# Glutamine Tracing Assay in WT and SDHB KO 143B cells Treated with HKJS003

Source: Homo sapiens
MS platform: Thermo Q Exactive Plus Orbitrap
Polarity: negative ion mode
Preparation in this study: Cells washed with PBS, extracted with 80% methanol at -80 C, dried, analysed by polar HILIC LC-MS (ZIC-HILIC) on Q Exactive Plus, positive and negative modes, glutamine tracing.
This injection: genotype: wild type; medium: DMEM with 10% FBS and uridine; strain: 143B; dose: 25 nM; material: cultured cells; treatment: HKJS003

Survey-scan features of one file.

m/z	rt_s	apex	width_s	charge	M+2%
203.057	643	7.2e4	16	-	-
219.088	643	6.3e4	15	-	-
220.084	643	5.0e4	10	-	-
275.089	644	1.4e5	10	1	-
117.020	644	1.3e5	9	-	-
147.056	644	5.7e4	36	-	-
172.070	644	5.7e4	15	-	-
203.093	646	8.4e4	16	-	-
176.046	646	8.2e4	16	-	-
176.082	646	7.9e4	16	-	-
172.051	646	7.4e4	16	-	-
185.046	646	6.9e4	13	-	-
188.094	646	6.6e4	25	-	-
151.039	646	6.6e4	45	-	-
199.073	646	6.6e4	15	-	-
182.047	646	6.3e4	16	-	-
180.077	646	5.7e4	16	-	-
218.068	646	5.5e4	15	-	-
207.088	646	5.4e4	12	-	-
310.085	646	5.3e4	19	-	-
115.029	646	5.1e4	7	-	-
123.030	646	5.1e4	17	-	-
215.093	646	5.0e4	15	-	-
170.046	647	5.2e4	15	-	-
622.177	647	2.8e5	10	1	14
672.083	647	1.4e5	12	-	-
668.064	647	1.2e5	13	-	-
305.069	647	1.1e5	10	-	-
307.578	647	1.0e5	12	-	-
638.146	647	5.1e4	12	-	-
621.180	649	2.0e5	10	-	-
673.081	649	2.0e5	12	-	-
674.078	649	1.7e5	12	1	23
308.076	649	1.3e5	10	-	-
615.155	649	1.3e5	12	-	-
614.157	649	1.2e5	12	-	-
667.066	649	1.2e5	13	-	-
620.171	649	1.0e5	10	-	-
678.097	649	8.3e4	14	-	-
679.095	649	7.3e4	13	1	28
669.063	649	1.0e5	13	1	-
273.002	650	1.4e5	10	-	-
138.970	650	1.1e5	23	-	-
404.044	650	6.2e4	12	-	-
190.062	650	5.2e4	17	-	-
305.568	650	5.1e4	12	2	-
229.047	650	3.2e5	10	1	3
346.983	650	6.5e4	8	-	-
252.068	650	6.5e4	12	-	-
248.054	650	6.0e4	12	-	-
117.020	652	1.2e5	12	-	-
104.024	652	7.3e4	13	-	-
251.071	652	6.2e4	12	-	-
156.066	652	6.0e4	7	-	-
129.030	652	5.6e4	25	-	-
345.025	652	1.0e5	7	-	-
252.915	652	5.3e4	9	-	-
174.937	653	2.1e5	10	-	-
194.936	653	1.1e5	13	-	-
216.919	653	1.1e5	16	-	-
196.885	654	2.8e5	9	-	-
194.927	654	2.5e5	9	-	-
98.955	654	2.0e5	13	-	-
118.941	654	1.8e5	13	-	-
216.909	654	1.6e5	10	-	-
150.001	654	6.3e4	32	-	-
372.985	654	6.2e4	7	-	-
504.930	656	2.7e5	15	1	19
402.996	656	1.2e5	16	1	-
251.962	657	1.3e5	16	-	-
550.937	657	8.2e4	14	1	18
94.040	657	7.3e4	6	-	-
353.900	657	6.6e4	6	-	-
136.039	657	5.8e4	55	-	-
94.003	659	1.6e5	7	-	-
137.046	659	9.3e4	9	-	-
76.003	659	9.1e4	16	-	-
148.062	659	8.1e4	25	-	-
217.073	659	7.8e4	12	-	-
186.961	659	7.4e4	17	-	-
290.946	659	6.3e4	22	-	-
187.964	659	6.3e4	16	-	-
87.035	660	2.0e5	12	-	-
117.020	660	2.0e5	4	-	-
174.067	660	1.7e5	10	-	-
205.073	660	1.5e5	10	-	-
155.035	660	1.5e5	7	-	-
89.013	660	1.5e5	10	-	-
162.078	660	1.3e5	9	-	-
158.072	660	1.3e5	9	-	-
169.051	660	1.2e5	10	-	-
185.046	660	1.2e5	9	-	-
158.035	660	1.2e5	12	-	-
199.073	660	1.2e5	7	-	-
204.089	660	1.1e5	10	-	-
190.062	660	9.4e4	9	-	-
172.051	660	9.1e4	9	-	-
203.057	660	8.7e4	9	-	-
219.088	660	8.4e4	9	-	-
182.047	660	7.9e4	10	-	-
189.041	660	7.9e4	6	-	-
146.046	660	7.8e4	6	-	-
132.039	660	7.1e4	10	-	-
93.000	660	7.1e4	17	-	-
172.070	660	6.8e4	9	-	-
147.055	660	6.8e4	7	-	-
294.959	660	6.5e4	19	-	-
117.045	660	6.3e4	7	-	-
197.083	660	6.1e4	6	-	-
144.019	660	5.9e4	9	-	-
149.054	660	5.9e4	9	-	-
227.068	660	5.8e4	6	-	-
274.965	660	5.8e4	4	-	-
158.054	660	5.2e4	6	-	-
113.014	662	3.1e5	20	-	-
112.011	662	2.3e5	19	-	-
74.992	662	1.4e5	87	-	-
184.954	662	1.2e5	20	-	-
149.035	662	8.1e4	9	-	-
199.097	662	6.8e4	67	-	-
130.050	662	5.9e4	13	-	-
180.989	662	5.5e4	35	-	-
183.138	662	5.2e4	32	-	-
130.058	662	5.0e4	6	-	-
299.007	663	1.8e5	25	-	-
86.032	663	1.1e5	15	-	-
372.971	663	1.0e5	26	-	-
297.000	663	8.5e4	22	-	-
298.004	663	6.3e4	23	-	-
156.066	663	5.7e4	6	-	-
211.134	663	5.5e4	7	-	-
115.920	663	5.4e4	28	-	-
183.102	663	5.1e4	12	-	-
89.014	665	8.6e4	12	-	-
91.930	665	6.7e4	25	-	-
197.036	665	6.3e4	6	-	-
117.019	666	1.5e5	6	-	-
294.994	668	2.2e5	31	-	-
300.011	668	7.1e4	35	-	-
172.105	668	5.2e4	15	-	-
168.990	669	1.1e5	16	-	-
376.984	669	9.2e4	25	-	-
340.993	669	7.5e4	17	-	-
200.173	669	6.9e4	74	-	-
458.949	669	5.6e4	25	-	-
99.008	669	5.0e4	28	-	-
156.066	669	5.0e4	7	-	-
293.998	669	6.3e4	23	-	-
360.971	670	2.2e5	26	-	-
117.019	670	1.5e5	4	-	-
140.071	670	5.9e4	26	-	-
238.910	670	5.1e4	10	-	-
339.993	672	2.0e5	19	-	-
183.138	672	5.4e4	15	-	-
604.071	672	6.0e4	13	1	16
482.976	673	1.8e5	15	-	-
481.978	673	1.0e5	16	-	-
176.935	673	6.5e4	23	-	-
398.956	673	5.9e4	20	-	-
112.998	675	5.5e4	10	-	-
129.030	676	6.2e4	13	-	-
117.045	676	5.9e4	10	-	-
211.134	676	5.8e4	7	-	-
130.058	676	5.6e4	10	-	-
106.044	676	5.2e4	6	-	-
118.932	676	5.2e4	7	-	-
72.992	676	5.0e4	10	-	-
219.007	678	6.9e4	22	-	-
136.961	678	5.8e4	28	-	-
98.966	678	5.1e4	28	-	-
369.000	679	1.0e5	19	1	-
101.034	681	7.4e4	63	-	-
162.959	682	6.9e4	16	-	-
140.034	682	6.1e4	13	-	-
117.020	684	2.4e5	9	-	-
104.024	684	1.4e5	20	-	-
188.094	684	9.6e4	9	-	-
79.029	684	9.0e4	26	-	-
158.054	684	8.9e4	6	-	-
207.088	684	8.0e4	20	-	-
198.041	684	7.1e4	35	-	-
168.041	684	6.6e4	6	-	-
127.039	684	6.4e4	64	-	-
213.089	685	2.5e5	7	-	-
178.062	685	2.2e5	15	-	-
199.062	685	2.1e5	6	-	-
158.035	685	1.9e5	7	-	-
199.073	685	1.9e5	6	-	-
159.030	685	1.9e5	7	-	-
211.073	685	1.8e5	7	-	-
172.051	685	1.7e5	7	-	-
155.036	685	1.5e5	7	-	-
226.073	685	1.5e5	4	-	-
76.003	685	1.5e5	22	-	-
230.105	685	1.4e5	6	-	-
241.084	685	1.4e5	4	-	-
177.041	685	1.4e5	9	-	-
182.047	685	1.3e5	7	-	-
170.046	685	1.2e5	6	-	-
132.039	685	1.2e5	7	-	-
